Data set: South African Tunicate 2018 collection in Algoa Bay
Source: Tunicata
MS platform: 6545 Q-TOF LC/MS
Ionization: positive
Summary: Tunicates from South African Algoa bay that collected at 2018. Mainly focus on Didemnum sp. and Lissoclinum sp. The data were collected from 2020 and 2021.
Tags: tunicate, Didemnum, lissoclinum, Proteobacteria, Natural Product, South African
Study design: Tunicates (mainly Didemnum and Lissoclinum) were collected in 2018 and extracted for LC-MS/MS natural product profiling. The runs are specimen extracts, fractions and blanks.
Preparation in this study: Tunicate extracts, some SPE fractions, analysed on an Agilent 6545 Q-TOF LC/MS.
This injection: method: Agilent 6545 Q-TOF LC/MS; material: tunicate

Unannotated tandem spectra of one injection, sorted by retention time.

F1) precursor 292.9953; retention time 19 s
+++ [above 20% of base peak]: 154.9778 172.9884 214.9812 232.9918 | ++ [5-20%]: 136.9670

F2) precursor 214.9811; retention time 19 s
+++ [above 20% of base peak]: 154.9778 172.9884 | ++ [5-20%]: 136.9671 214.9811 | + [below 5%]: 139.9543

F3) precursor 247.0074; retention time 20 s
+++ [above 20% of base peak]: 154.9778 172.9884 214.9811 232.9918 | ++ [5-20%]: 168.9172 186.9277 | + [below 5%]: 136.9667 178.0383

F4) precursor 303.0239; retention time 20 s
+++ [above 20% of base peak]: 165.0066 225.0100 | ++ [5-20%]: 137.0117 146.9959 183.0171 | + [below 5%]: 155.0223

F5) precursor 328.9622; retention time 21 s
+++ [above 20% of base peak]: 165.0066 268.9582 | ++ [5-20%]: 137.0116 146.9958 183.0172 328.9614 | + [below 5%]: 225.0098 250.9471

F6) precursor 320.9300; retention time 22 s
+++ [above 20% of base peak]: 154.9777 156.9749 165.0066 172.9884 174.9853 180.9842 182.9802 214.9810 216.9783 225.0099 232.9917 234.9887 260.9236 320.9292

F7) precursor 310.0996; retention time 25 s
+++ [above 20% of base peak]: 116.0472 137.0117 155.0225 160.0370 232.0851 250.0958 268.1064 310.0996 | ++ [5-20%]: 138.0547 144.1020 172.0812 202.0742 220.0850 273.1115

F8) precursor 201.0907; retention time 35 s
+++ [above 20% of base peak]: 201.0905 | ++ [5-20%]: 86.0965 116.0469 131.9744 157.0835 159.9691 160.0369 175.1189 | + [below 5%]: 113.9635 115.9794 133.9895 149.9852 177.9797 186.0458

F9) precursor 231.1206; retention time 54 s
+++ [above 20% of base peak]: 86.0965 231.1204 | ++ [5-20%]: 101.0033 | + [below 5%]: 132.1020 185.1650

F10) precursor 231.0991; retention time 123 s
+++ [above 20% of base peak]: 231.0996 | ++ [5-20%]: 86.0969 101.0034 | + [below 5%]: 148.1500 151.9790 158.0958 206.9371

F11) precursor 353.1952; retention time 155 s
+++ [above 20% of base peak]: 251.0790 353.1950 | ++ [5-20%]: 115.0866 193.0953 | + [below 5%]: 80.9478 85.9953 90.9769 186.0383 211.0712 309.8392

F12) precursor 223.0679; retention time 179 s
+++ [above 20% of base peak]: 106.9473 124.9579 223.0676 | ++ [5-20%]: 144.9995 187.0462 | + [below 5%]: 130.9837
